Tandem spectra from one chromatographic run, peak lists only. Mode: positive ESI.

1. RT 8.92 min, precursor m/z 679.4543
m/z:
679.4603; 677.4646; 107.9706; 324.9031; 362.1888; 226.9562; 611.3285; 158.9626; 161.9235; 97.0760; 129.9889; 233.0091; 380.9051; 676.4534; 184.8964; 671.3936; 675.9549; 175.0422; 237.0948; 371.1563; 195.1205; 209.1310; 280.0890; 591.4351; 591.5906; 644.3848; 149.0945; 200.9517; 282.9576; 196.8955; 252.1628; 282.0276; 627.9398; 297.2843; 362.9316; 389.2395
RelativeIntensity:
1000; 467; 422; 367; 350; 322; 272; 267; 267; 261; 261; 261; 261; 256; 250; 250; 250; 244; 244; 244; 239; 239; 233; 233; 233; 233; 228; 228; 228; 222; 222; 222; 222; 217; 217; 217

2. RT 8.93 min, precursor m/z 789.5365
m/z:
789.5424; 279.0884; 233.0828; 297.0961; 261.0764; 226.9478; 617.3982; 786.0583; 786.5677; 505.2881; 618.4026; 729.5258; 678.4236; 280.0850; 187.0780; 251.0880; 353.1579; 215.0719; 129.9889; 207.1030; 679.4385; 393.1455; 506.2686; 217.0784; 731.5516; 730.5276; 317.1602; 563.3452; 189.0898; 727.5366; 547.2680; 435.6601; 536.3304; 95.9965; 105.0355; 107.9732
RelativeIntensity:
1000; 616; 551; 435; 374; 371; 354; 308; 260; 243; 240; 230; 222; 211; 209; 207; 200; 175; 169; 158; 158; 156; 156; 154; 148; 146; 135; 135; 131; 131; 129; 127; 127; 120; 120; 120

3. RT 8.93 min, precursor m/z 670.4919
m/z:
670.4951; 311.2942; 283.2629; 226.9513; 667.5524; 559.3700; 284.2662; 446.2559; 447.2535; 581.9142; 264.8046; 134.9990; 429.2407; 193.8908; 366.9085; 415.2461; 126.9009; 158.9617; 296.9843; 353.7426; 451.8936; 668.4598; 101.0575; 257.0949; 655.5680; 486.2386; 646.9336; 115.9574; 242.8665; 558.3777; 216.9331; 129.9866; 287.1512; 507.1158; 298.9081; 439.2108
RelativeIntensity:
1000; 727; 592; 479; 319; 280; 277; 241; 220; 209; 202; 195; 191; 188; 188; 181; 174; 174; 170; 170; 170; 170; 163; 160; 156; 152; 152; 149; 149; 149; 145; 142; 142; 138; 135; 135

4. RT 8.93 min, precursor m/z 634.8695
m/z:
158.9655; 226.9519; 631.4208; 252.8797; 574.8971; 311.2926; 598.9028; 123.0937; 265.9815; 158.0217; 122.0735; 604.3508; 107.9685; 224.9888; 412.1473; 495.1221; 530.3963; 615.4395; 409.1348; 586.4457; 284.8254; 266.9562; 283.2620; 609.0914; 253.1467; 326.2965; 631.4958; 189.0904; 240.7712; 250.9365; 257.9349; 371.1601; 485.3568; 521.3140; 598.3769; 347.1554
RelativeIntensity:
1000; 1000; 359; 354; 343; 332; 282; 276; 265; 254; 249; 249; 238; 238; 238; 238; 238; 238; 232; 232; 227; 221; 221; 221; 215; 215; 215; 210; 210; 210; 210; 210; 210; 210; 210; 204

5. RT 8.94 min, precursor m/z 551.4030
m/z:
298.3498; 551.4111; 313.1760; 296.3331; 109.0653; 302.1826; 382.2852; 151.0768; 196.0948; 300.3536; 371.2905; 544.4733; 471.2845; 141.9616; 291.1786; 299.3516; 326.3073; 149.1333; 171.0626; 269.2015; 266.9009; 531.4144; 548.3301; 542.2372; 316.2722; 481.2745; 269.3027; 548.4047; 188.0655; 206.1537; 549.3279; 181.0520; 447.2895; 549.3699; 346.1141; 496.2565
RelativeIntensity:
1000; 651; 574; 527; 450; 434; 357; 349; 341; 341; 341; 333; 310; 302; 302; 302; 302; 295; 295; 287; 279; 264; 264; 256; 248; 248; 233; 233; 225; 225; 225; 217; 217; 217; 209; 209

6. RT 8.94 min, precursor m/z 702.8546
m/z:
226.9532; 158.9634; 350.1634; 462.2911; 317.0479; 240.1447; 409.2492; 263.1328; 218.1190; 245.1072; 265.9636; 256.1385; 284.0466; 135.0013; 304.1544; 216.1423; 434.3042; 537.3080; 129.9945; 243.9347; 122.0931; 159.9666; 175.9572; 323.1752; 378.9808; 155.1030; 161.0206; 336.2180; 347.1183; 368.1676; 517.4857; 700.4677; 224.0881; 250.1315; 164.8977; 233.0728
RelativeIntensity:
1000; 251; 160; 132; 121; 117; 106; 103; 101; 99; 99; 97; 95; 94; 90; 88; 86; 86; 84; 84; 83; 83; 83; 83; 81; 79; 79; 79; 79; 79; 79; 79; 77; 77; 75; 75

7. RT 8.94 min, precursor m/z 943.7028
m/z:
943.6970; 226.9500; 300.1654; 265.9656; 941.6217; 158.9685; 359.3573; 940.0629; 643.9099; 832.6125; 498.9048; 675.4168; 554.0775; 243.9465; 371.1639; 787.3446; 123.0871; 826.5674; 831.5941; 431.9086; 533.2696; 320.8547; 524.8555; 273.1311; 338.3417; 384.1320; 433.2581; 522.2960; 533.3569; 553.4095; 259.0934; 282.9676; 478.2665; 285.1681; 747.5507; 941.7021
RelativeIntensity:
1000; 519; 315; 251; 243; 234; 234; 234; 226; 221; 208; 208; 204; 200; 200; 200; 196; 196; 196; 192; 192; 187; 187; 183; 179; 179; 179; 179; 179; 179; 174; 174; 174; 170; 170; 170

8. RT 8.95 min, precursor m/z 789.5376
m/z:
279.0876; 233.0832; 261.0775; 226.9516; 205.0847; 297.0982; 786.0355; 617.3959; 123.0384; 107.9670; 122.0944; 280.0871; 215.0717; 121.0595; 235.0985; 785.5517; 265.9726; 251.0937; 618.4117; 730.5062; 786.5790; 158.9683; 187.0746; 361.2371; 505.2819; 677.4215; 618.3305; 181.0946; 191.9334; 186.1242; 337.8583; 449.2078; 195.0647; 262.0790; 122.1239; 353.1515
RelativeIntensity:
1000; 722; 499; 457; 431; 402; 353; 327; 275; 257; 257; 249; 229; 226; 221; 216; 213; 210; 210; 210; 208; 192; 190; 187; 182; 171; 166; 164; 164; 161; 161; 161; 151; 151; 148; 148

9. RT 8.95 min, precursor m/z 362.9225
m/z:
226.9587; 158.9578; 112.1147; 361.1021; 359.1004; 252.7127; 105.9656; 360.2441
RelativeIntensity:
1000; 663; 543; 489; 424; 326; 239; 196

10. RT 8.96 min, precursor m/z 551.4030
m/z:
549.3568; 341.8245; 250.9755; 534.9479; 542.2829; 171.0598; 219.1576; 321.1753; 369.2055; 487.2875; 551.4075; 313.1190; 110.0819; 283.2519; 296.3463; 299.3478; 331.2293; 355.2787; 541.3425; 107.0521; 298.3478; 548.5066; 158.9611; 199.0909; 281.2323; 297.3339; 370.2132; 482.2744; 490.3369; 507.3304; 155.1475; 369.2411; 339.2682; 117.9612; 158.0941; 365.2325
RelativeIntensity:
1000; 558; 526; 495; 474; 453; 442; 442; 442; 442; 442; 432; 421; 421; 411; 400; 400; 400; 400; 390; 379; 347; 337; 337; 337; 337; 337; 337; 337; 337; 326; 326; 316; 295; 295; 295

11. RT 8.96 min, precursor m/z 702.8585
m/z:
226.9525; 322.1646; 158.9653; 190.1268; 371.1711; 240.1321; 304.1575; 462.2865; 326.1681; 669.1512; 700.4299; 438.2556; 594.4022; 218.9337; 644.4951; 215.1162; 487.8281; 548.4366; 669.4561; 119.0879; 145.1857; 434.2838; 270.9806; 337.6644; 664.8228; 700.4858; 263.1260; 350.1652; 498.4086; 546.4152; 699.0085; 258.1488; 174.0166; 276.0926; 122.0975; 276.1653
RelativeIntensity:
1000; 374; 368; 276; 256; 224; 198; 167; 164; 158; 158; 152; 152; 149; 149; 144; 138; 138; 138; 135; 135; 135; 132; 129; 129; 129; 126; 126; 126; 126; 126; 124; 121; 118; 115; 115

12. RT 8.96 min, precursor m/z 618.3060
m/z:
333.0650; 335.0674; 521.2175; 315.0562; 523.2295; 615.5690; 237.1011; 317.0509; 219.0893; 355.0724; 281.0888; 614.8611; 172.1313; 427.2591; 168.8440; 242.9686; 334.0701; 521.8270; 336.0706; 616.5758; 318.0299; 425.8656; 491.7306; 584.8219; 177.8709; 330.9504; 615.5869; 218.1893; 220.0955; 285.1274; 522.2115; 318.0583; 150.9250; 122.0205; 135.0451; 158.9687
RelativeIntensity:
1000; 954; 943; 723; 497; 400; 333; 323; 308; 297; 287; 287; 282; 256; 251; 251; 251; 251; 241; 241; 236; 236; 236; 236; 231; 231; 231; 226; 226; 226; 226; 220; 215; 210; 210; 210

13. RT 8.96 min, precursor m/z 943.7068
m/z:
943.7163; 226.9521; 265.9674; 362.9248; 831.6282; 833.5952; 719.4550; 941.6655; 727.8250; 158.9688; 282.9505; 392.2921; 192.1265; 333.2972; 831.5685; 227.0022; 243.9406; 544.3845; 523.6063; 286.1500; 703.1717; 285.1207; 422.8808; 541.3841; 551.4518; 842.1639; 356.2660; 403.1476; 410.2156; 719.4995; 294.9330; 391.9334; 755.5048; 844.6140; 236.9907; 262.8710
RelativeIntensity:
1000; 554; 243; 210; 210; 210; 207; 207; 196; 192; 192; 192; 188; 188; 188; 185; 181; 181; 177; 174; 170; 167; 167; 167; 167; 167; 163; 163; 163; 163; 159; 159; 159; 159; 156; 156

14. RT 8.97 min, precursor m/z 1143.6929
m/z:
226.9538; 430.9205; 362.9278; 347.1253; 497.1075; 333.9406; 889.7985; 219.1769; 747.5389; 158.9611; 509.9337; 604.3061; 198.1092; 578.1364; 805.0222; 401.9337; 651.8627; 135.0012; 378.9106; 523.2693; 281.0387; 119.0054; 519.1345; 964.7281; 420.8940; 549.8125; 700.0771; 844.5504; 216.9269; 531.0056; 600.7056; 865.5104; 881.4717; 244.9520; 583.3115; 865.4606
RelativeIntensity:
1000; 792; 742; 594; 535; 485; 485; 475; 475; 465; 465; 455; 446; 446; 446; 436; 436; 426; 426; 426; 416; 406; 396; 396; 376; 376; 376; 376; 366; 366; 366; 366; 366; 356; 356; 356

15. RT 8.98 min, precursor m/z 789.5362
m/z:
226.9530; 233.0841; 279.0849; 297.0988; 786.0515; 187.0754; 205.0872; 787.5777; 158.9646; 173.0703; 175.9704; 217.0847; 677.4219; 729.5319; 280.0941; 547.3148; 251.0915; 294.9334; 147.0456; 274.0266; 362.9222; 634.4052; 785.5085; 242.9193; 249.1190; 439.2026; 177.0916; 677.4565; 721.4719; 353.1568; 223.0971; 381.8808; 569.9355; 234.0848; 269.1363; 360.1502
RelativeIntensity:
1000; 977; 833; 787; 743; 693; 564; 458; 425; 408; 408; 408; 408; 408; 386; 363; 352; 341; 335; 324; 318; 318; 307; 302; 302; 296; 279; 279; 279; 274; 268; 268; 268; 263; 263; 263

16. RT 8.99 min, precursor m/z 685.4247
m/z:
226.9511; 311.3024; 250.1442; 502.3494; 209.1250; 386.3080; 162.0525; 130.1615; 472.8587; 506.3588; 333.9521; 371.1640; 658.4812; 329.2405; 463.3037; 129.9935; 207.1380; 158.9614; 533.3939; 651.0661; 107.9065; 173.0782; 216.9180; 390.2337; 155.1056; 301.2171; 310.3083; 617.1294; 637.8337; 682.4752; 168.1415; 617.4706; 491.3033; 615.1582; 681.5759; 139.9131
RelativeIntensity:
1000; 604; 478; 463; 410; 381; 373; 351; 343; 343; 336; 336; 336; 328; 328; 321; 321; 313; 313; 313; 306; 306; 299; 299; 291; 291; 291; 291; 283; 283; 276; 276; 269; 269; 269; 261

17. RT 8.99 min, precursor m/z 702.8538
m/z:
226.9520; 158.9653; 286.1435; 322.1643; 416.2851; 365.1570; 462.2860; 161.0863; 434.3008; 122.0955; 107.0853; 217.0504; 447.4665; 634.4153; 294.9488; 323.1727; 510.9732; 203.2266; 351.1619; 524.8697; 185.0914; 258.1428; 262.1491; 437.3401; 128.0628; 379.9192; 227.9505; 263.1522; 435.2965; 463.2952; 285.9249; 361.1783; 602.3613; 696.2181; 313.1793; 395.2072
RelativeIntensity:
1000; 640; 271; 208; 205; 179; 179; 176; 167; 161; 156; 156; 156; 153; 150; 150; 150; 144; 135; 135; 133; 133; 133; 133; 130; 130; 127; 127; 127; 127; 124; 124; 124; 124; 121; 121

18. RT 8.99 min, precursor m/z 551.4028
m/z:
298.3487; 483.2590; 548.3843; 313.1806; 549.5012; 482.2736; 283.2690; 107.9644; 226.9515; 548.0181; 102.0886; 549.6547; 296.2200; 298.2995; 369.2103; 186.0837; 270.2770; 129.9844; 130.1569; 198.1879; 217.7694; 435.2906; 337.1312; 377.2239; 463.2695; 256.8525; 388.2350; 549.4167; 513.3154; 296.3228; 325.1867; 414.2491; 162.9407; 355.2867; 210.7659; 297.3309
RelativeIntensity:
1000; 930; 916; 789; 789; 761; 719; 662; 648; 648; 634; 634; 620; 620; 620; 592; 578; 563; 563; 549; 549; 549; 535; 535; 535; 521; 521; 521; 507; 479; 479; 479; 465; 465; 451; 451

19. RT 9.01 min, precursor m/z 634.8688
m/z:
158.9655; 226.9532; 283.2581; 521.3028; 117.9918; 227.9508; 480.3284; 483.4304; 122.1023; 123.0829; 427.2851; 247.2038; 522.3380; 304.1515; 523.3164; 569.3046; 266.8986; 173.0811; 224.9414; 228.9501; 240.1205; 285.2392; 336.9307; 485.2701; 632.4526; 213.1015; 292.9479; 506.3192; 537.4197; 594.3342; 411.1516; 417.2365; 295.9773; 235.1044; 299.8902; 139.0741
RelativeIntensity:
1000; 763; 507; 284; 280; 280; 280; 251; 246; 232; 232; 228; 208; 204; 204; 199; 194; 190; 190; 190; 190; 190; 190; 190; 190; 180; 180; 180; 180; 180; 175; 175; 171; 166; 166; 161

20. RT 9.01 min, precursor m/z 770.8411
m/z:
226.9521; 158.9628; 362.9183; 160.8290; 178.1104; 142.9453; 226.9189; 362.9519; 525.5862; 260.9456; 495.4419; 265.9576; 216.9217; 469.3214; 500.9103; 259.1003; 345.3080; 357.1580; 430.9216; 217.0419; 294.9435; 371.2451; 728.5214; 705.5137; 107.9667; 173.1622; 768.3900; 563.3226; 329.8878; 592.3513; 285.9119; 747.4976; 752.4903; 258.9081; 112.9300; 199.0241
RelativeIntensity:
1000; 652; 373; 193; 158; 155; 155; 155; 155; 152; 152; 149; 146; 146; 146; 143; 140; 140; 137; 134; 134; 134; 134; 130; 127; 127; 127; 124; 121; 121; 118; 118; 118; 115; 112; 112

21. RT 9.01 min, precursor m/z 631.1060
m/z:
158.9644; 226.9530; 563.3812; 409.1654; 628.8956; 186.8450; 629.4999; 129.9891; 133.1005; 285.1418; 439.1490; 628.8490; 156.9904; 629.4385; 546.4545; 132.9880; 150.9352; 359.1505; 465.4317; 521.3110; 561.3498; 216.9290; 252.8745; 416.8138; 268.1124; 362.9247; 473.3486; 595.4847; 292.9207; 628.5146; 242.9604; 411.1356; 628.3899; 189.0990; 629.5928; 628.4351
RelativeIntensity:
1000; 821; 339; 241; 237; 230; 218; 198; 198; 195; 195; 195; 191; 191; 183; 179; 179; 179; 179; 175; 175; 171; 163; 163; 160; 160; 160; 156; 152; 152; 144; 144; 144; 140; 140; 136

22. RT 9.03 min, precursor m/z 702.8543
m/z:
226.9547; 158.9653; 286.1464; 227.9542; 459.3230; 591.3878; 634.3304; 164.0937; 224.9412; 262.1364; 162.0098; 687.9407; 304.1527; 665.9233; 192.0000; 226.1129; 615.4351; 669.4587; 537.3915; 670.4919; 388.2494; 431.1194; 559.6624; 584.8760; 189.1344; 294.9398; 278.1506; 488.3048; 123.1557; 235.1774; 593.3961; 226.1338; 366.3715; 594.3984; 235.1377; 240.1423
RelativeIntensity:
1000; 651; 222; 205; 187; 184; 176; 173; 173; 170; 164; 164; 161; 161; 156; 156; 153; 150; 144; 144; 141; 138; 138; 138; 135; 133; 130; 130; 127; 127; 127; 124; 121; 121; 118; 118

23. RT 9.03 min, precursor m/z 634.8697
m/z:
226.9524; 158.9643; 311.2979; 283.2644; 631.4604; 122.1000; 632.0817; 521.3134; 613.9744; 350.2181; 241.9650; 632.4441; 108.0762; 167.9275; 227.9963; 604.3416; 184.8885; 227.9572; 598.3774; 312.2996; 185.0400; 275.8617; 294.9419; 313.7151; 594.0377; 264.9214; 632.4821; 477.3229; 554.7107; 317.2010; 311.9304; 533.8770; 278.9478; 298.9153; 359.8747; 593.3927
RelativeIntensity:
1000; 407; 231; 212; 212; 169; 160; 156; 156; 153; 150; 150; 147; 147; 147; 147; 140; 137; 137; 134; 130; 130; 130; 130; 130; 127; 127; 121; 121; 117; 114; 114; 111; 111; 111; 111

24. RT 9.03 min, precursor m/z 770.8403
m/z:
226.9523; 362.9359; 158.9619; 537.3801; 227.9605; 353.2864; 669.2041; 191.0360; 240.9537; 578.9946; 702.5255; 735.9893; 228.9560; 252.8651; 416.9679; 642.4669; 181.9557; 256.2725; 602.3861; 705.5395; 767.4958; 110.9588; 633.5186; 171.0992; 287.1885; 531.1763; 108.0721; 265.0737; 473.4088; 488.3039; 566.8752; 668.4681; 158.9916; 179.0012; 230.9267; 175.9547
RelativeIntensity:
1000; 274; 170; 161; 143; 104; 102; 98; 98; 98; 98; 98; 96; 94; 91; 91; 89; 89; 89; 87; 87; 85; 85; 83; 83; 83; 80; 80; 80; 80; 80; 80; 78; 78; 78; 74

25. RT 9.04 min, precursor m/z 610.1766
m/z:
149.0467; 285.0129; 281.0533; 299.0597; 400.9909; 221.0850; 226.9577; 355.0734; 356.0753; 267.9927; 283.0500; 608.4218; 239.0947; 218.1427; 225.0426; 283.2663; 326.9615; 576.3851; 148.0665; 266.9988; 342.1270; 240.0956; 131.0327; 401.9912; 225.1114; 256.0304; 209.0186; 223.0913; 353.0732; 402.9526; 103.1371; 359.0278; 539.4073; 175.8465; 245.9503; 370.8729
RelativeIntensity:
1000; 970; 940; 762; 560; 548; 506; 506; 464; 452; 447; 447; 411; 387; 381; 381; 381; 381; 369; 351; 351; 339; 333; 333; 327; 322; 315; 315; 303; 292; 286; 286; 286; 280; 280; 280

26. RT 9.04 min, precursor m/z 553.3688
m/z:
550.6252; 551.6375; 551.3993; 551.3601; 553.3655; 185.9400; 445.2466; 551.3452; 197.9807; 158.1595; 521.0601; 135.0038; 263.2073; 296.3332; 338.3201; 369.2083; 498.4852; 239.0820; 226.9472; 551.0323; 158.9665; 147.9594; 312.2961; 473.3611; 283.2692; 298.3409; 534.0057; 107.9666; 364.2564; 550.4485; 191.0277; 314.1912; 327.2394; 195.9361
RelativeIntensity:
1000; 424; 316; 263; 227; 201; 201; 168; 164; 161; 155; 151; 151; 138; 132; 132; 132; 128; 125; 125; 122; 118; 118; 118; 115; 115; 115; 112; 112; 109; 105; 105; 105; 102

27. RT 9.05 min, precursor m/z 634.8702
m/z:
226.9522; 158.9653; 632.4429; 537.3767; 631.9155; 338.3378; 354.3415; 362.9240; 538.4031; 227.9551; 520.1509; 267.1739; 311.3039; 631.3402; 159.9662; 173.1303; 523.3184; 566.1116; 194.1207; 409.1789; 615.5821; 186.9492; 631.5503; 283.2611; 437.1981; 366.0813; 393.0889; 475.3846; 521.3157; 560.0663; 381.1805; 411.1837; 522.3103; 631.4352; 265.9618; 303.9771
RelativeIntensity:
1000; 779; 318; 281; 249; 240; 240; 235; 235; 217; 212; 207; 207; 203; 194; 189; 189; 189; 184; 184; 184; 171; 171; 166; 166; 161; 161; 161; 161; 161; 157; 157; 157; 157; 152; 152

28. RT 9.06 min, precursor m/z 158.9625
m/z:
131.0643; 146.0823; 157.0872; 144.0775; 106.0639; 145.0730; 143.0711; 118.0672; 133.0794
RelativeIntensity:
1000; 784; 505; 495; 464; 433; 423; 330; 165

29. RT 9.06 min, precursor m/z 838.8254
m/z:
226.9511; 362.9318; 158.9628; 430.9105; 294.9403; 566.9089; 325.1971; 453.3753; 837.0712; 182.0601; 362.7303; 265.9651; 325.1145; 122.0909; 503.3798; 102.8521; 216.9182; 340.0826; 585.4575; 438.1933; 498.9127; 702.8869; 775.8317; 175.9596; 270.9674; 273.1473; 130.1590; 136.1112; 363.9388; 537.3892; 718.8058; 828.7712; 228.9586; 262.1101; 122.9236; 227.9612
RelativeIntensity:
1000; 283; 232; 228; 218; 153; 108; 106; 104; 102; 98; 96; 94; 90; 88; 86; 86; 86; 86; 83; 83; 83; 83; 81; 81; 81; 77; 77; 77; 77; 77; 77; 75; 75; 71; 71

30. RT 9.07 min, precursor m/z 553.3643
m/z:
550.6308; 551.3389; 313.1772; 369.2023; 551.6350; 362.9092; 396.4588; 103.0542; 298.3459; 551.3906; 311.2979; 233.7572; 314.1912; 550.3691; 267.7766; 147.9546; 550.4485; 513.3428; 129.9845; 275.0458; 343.1291; 486.3488; 450.8243; 462.8672; 463.7411; 265.9948; 333.0472; 416.6997; 545.1428; 263.2040; 537.8900
RelativeIntensity:
1000; 517; 510; 476; 393; 372; 338; 324; 310; 303; 283; 276; 276; 276; 269; 255; 248; 234; 228; 214; 200; 179; 166; 166; 166; 152; 145; 145; 138; 124; 117

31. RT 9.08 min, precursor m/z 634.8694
m/z:
158.9638; 226.9520; 598.4116; 103.9127; 632.1188; 122.0956; 208.9525; 216.9127; 436.9700; 290.1474; 413.1563; 521.3015; 147.0843; 537.3869; 281.0060; 310.3400; 469.3728; 598.8936; 619.6193; 507.0804; 523.3138; 159.0016; 524.8377; 599.8876; 155.0710; 269.1462; 294.9380; 631.4157; 184.8885; 409.1610; 449.2621; 437.3112; 411.1966; 161.1698; 283.2592; 311.2839
RelativeIntensity:
1000; 961; 180; 176; 166; 158; 155; 155; 155; 148; 148; 148; 144; 144; 141; 141; 141; 141; 141; 137; 137; 134; 134; 130; 127; 127; 127; 127; 123; 123; 123; 120; 116; 113; 113; 113

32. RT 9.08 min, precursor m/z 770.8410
m/z:
226.9498; 158.9659; 294.9376; 362.9325; 427.8567; 156.0192; 253.1026; 703.5089; 128.9902; 461.2970; 108.0762; 143.8342; 551.3875; 222.8268; 420.8990; 198.2020; 636.3019; 227.9482; 637.4019; 189.0906; 298.9119; 168.9297; 242.9536; 705.3915; 115.1125; 639.3127; 696.5547; 705.4934; 232.9120; 106.9474; 255.0568; 311.2839; 567.9135; 231.1960; 767.5674; 262.1750
RelativeIntensity:
1000; 350; 302; 302; 175; 169; 167; 164; 155; 155; 141; 141; 141; 138; 136; 133; 133; 127; 124; 121; 121; 119; 119; 119; 116; 113; 113; 113; 110; 107; 107; 104; 104; 102; 102; 99

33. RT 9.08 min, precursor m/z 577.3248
m/z:
240.9597; 168.9370; 409.1523; 224.9450; 222.9546; 577.3234; 212.9881; 532.3696; 242.9550; 111.1224; 140.9604; 187.9538; 170.9480; 184.8912; 138.0642; 574.8785; 410.1586; 166.0859; 388.8433; 411.2047; 186.9156; 313.3169; 339.7787; 198.9453; 186.9478; 196.9444; 574.4395; 235.1622; 269.0385; 363.1557; 226.9511; 335.2592; 296.3401; 235.8280; 238.9066; 241.9662
RelativeIntensity:
1000; 446; 367; 313; 282; 225; 193; 187; 180; 174; 168; 149; 146; 146; 142; 139; 136; 133; 133; 133; 130; 130; 130; 127; 123; 120; 120; 117; 117; 117; 114; 114; 111; 108; 108; 108

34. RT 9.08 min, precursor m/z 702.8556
m/z:
226.9514; 158.9647; 362.9218; 227.9552; 165.0282; 301.2080; 375.2031; 385.1902; 301.0042; 106.0396; 452.2678; 188.9319; 420.8749; 461.2643; 565.1233; 267.9818; 459.3328; 228.9560; 497.0997; 669.4667; 265.9688; 534.3967; 132.9901; 462.3192; 480.2887; 243.9383; 364.9329; 376.1619; 430.9203; 592.3636; 636.4526; 175.0793; 192.1517; 556.4230; 591.3882; 592.4089
RelativeIntensity:
1000; 807; 298; 177; 163; 146; 144; 138; 135; 133; 133; 124; 122; 122; 122; 119; 119; 116; 116; 116; 113; 113; 110; 110; 110; 108; 105; 105; 105; 105; 105; 102; 102; 102; 102; 99

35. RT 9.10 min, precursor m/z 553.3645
m/z:
550.6307; 298.3481; 551.3775; 313.1781; 208.1994; 551.6270; 216.9216; 539.9091; 299.3555; 516.3278; 203.1870; 208.1304; 310.9083; 158.9627; 312.1765; 316.1770; 370.2025; 226.9547; 550.1871; 551.5792; 314.1768; 369.2037; 129.9845; 140.1464; 281.2329; 369.9995; 144.9990; 313.2025; 498.2586; 117.0962; 230.9268; 341.2110; 516.7078; 308.2259; 128.9541; 284.0134
RelativeIntensity:
1000; 541; 459; 440; 409; 390; 377; 371; 321; 321; 314; 314; 314; 308; 308; 308; 296; 277; 264; 264; 258; 258; 251; 251; 251; 239; 233; 233; 233; 226; 226; 220; 220; 214; 201; 195

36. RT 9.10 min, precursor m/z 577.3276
m/z:
240.9597; 242.9578; 409.1520; 577.3334; 168.9372; 222.9482; 411.1445; 170.9396; 282.2819; 162.9697; 188.9513; 379.9350; 371.1758; 127.0356; 186.9487; 410.1489; 198.9497; 305.7048; 158.9590; 240.9030; 241.0035; 182.9370; 283.3027; 386.8600; 373.1570; 196.9430; 206.9348; 128.9224; 411.1926; 181.0923; 252.8810; 463.3083; 345.2301; 305.1413; 573.0047; 427.2065
RelativeIntensity:
1000; 524; 251; 208; 196; 150; 118; 105; 105; 96; 96; 93; 91; 89; 87; 86; 82; 82; 80; 80; 80; 77; 77; 75; 73; 71; 71; 70; 70; 68; 68; 66; 64; 62; 62; 61

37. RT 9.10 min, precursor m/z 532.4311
m/z:
143.0159; 115.0232; 190.9067; 97.0251; 133.0292; 135.1749; 161.0320; 530.3557; 212.1640; 136.0789; 105.0000; 226.9482; 123.1027; 140.1471; 483.4081; 102.0686; 184.8912; 298.9222; 361.7991; 495.4061; 368.2826; 463.1970; 530.4027; 129.9936; 158.9715; 343.2655; 151.0818; 366.8936; 145.0193; 395.6508; 123.1270; 482.3847
RelativeIntensity:
1000; 367; 175; 161; 133; 133; 133; 133; 130; 127; 124; 124; 121; 121; 121; 119; 113; 113; 107; 107; 104; 104; 104; 99; 99; 99; 96; 93; 90; 88; 79; 71

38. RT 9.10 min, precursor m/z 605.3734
m/z:
537.3963; 538.3971; 539.3927; 239.0943; 266.9866; 370.2096; 537.3339; 226.9531; 584.9435; 317.0340; 129.9822; 158.9693; 489.3777; 540.4014; 283.2827; 473.3568; 602.5229; 128.9541; 299.0594; 352.3743; 527.3165; 596.2324; 355.0765; 184.8885; 268.8524; 569.3184; 369.2099; 529.3477; 563.2938; 226.9358; 287.8804; 542.0060; 174.9345; 537.2255; 603.8623; 298.2791
RelativeIntensity:
1000; 604; 309; 162; 102; 93; 91; 87; 87; 85; 81; 81; 81; 81; 79; 79; 77; 75; 75; 73; 73; 73; 71; 68; 68; 68; 66; 66; 66; 64; 64; 64; 62; 62; 62; 60

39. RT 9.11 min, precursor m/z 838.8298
m/z:
226.9532; 362.9218; 158.9675; 294.9348; 702.8724; 430.9177; 289.9847; 371.1988; 228.9590; 187.8174; 538.3609; 253.8790; 422.8858; 296.9057; 242.9319; 499.0408; 249.9146; 138.8980; 227.0237; 519.4349; 304.1096; 524.8651; 578.6833; 129.9868; 227.9552; 356.8606; 184.8883; 217.7695; 539.3820; 244.9276; 836.5489; 835.5867; 365.9526; 321.6791; 241.0124; 359.8634
RelativeIntensity:
1000; 479; 413; 400; 161; 156; 148; 128; 125; 115; 115; 112; 112; 110; 107; 107; 105; 99; 99; 99; 97; 97; 97; 94; 94; 94; 92; 92; 92; 89; 89; 87; 84; 82; 79; 79

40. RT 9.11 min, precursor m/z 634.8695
m/z:
226.9545; 158.9638; 537.4011; 227.9645; 598.4019; 149.9732; 179.0678; 123.0894; 141.1590; 487.3501; 271.0925; 273.9609; 594.3774; 122.0932; 311.3042; 564.6125; 565.6345; 118.8472; 523.3214; 602.8112; 164.9873; 310.3050; 444.3274; 522.3148; 538.4188; 603.8916; 383.1695; 508.1880; 563.2324; 568.1365; 108.9034; 283.2567; 565.1328; 565.4214; 245.0054; 445.6751
RelativeIntensity:
1000; 710; 193; 166; 137; 132; 117; 110; 110; 110; 105; 100; 100; 98; 98; 98; 98; 95; 95; 95; 93; 93; 90; 90; 90; 90; 88; 88; 85; 85; 83; 83; 81; 78; 76; 76

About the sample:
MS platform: maXis
Study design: Spectral library of NIH Natural Product Library compounds, each acquired as a single pure compound at 10 µM in methanol by LC-MS/MS. There is no biological comparison; the runs serve as reference spectra.
Run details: material: natural product library compound MLS001140964; method: Bruker maXis qTOF, positive ESI, C18 reversed phase LC-MS/MS; run type: standard
Dataset: NIH Natural Products Library
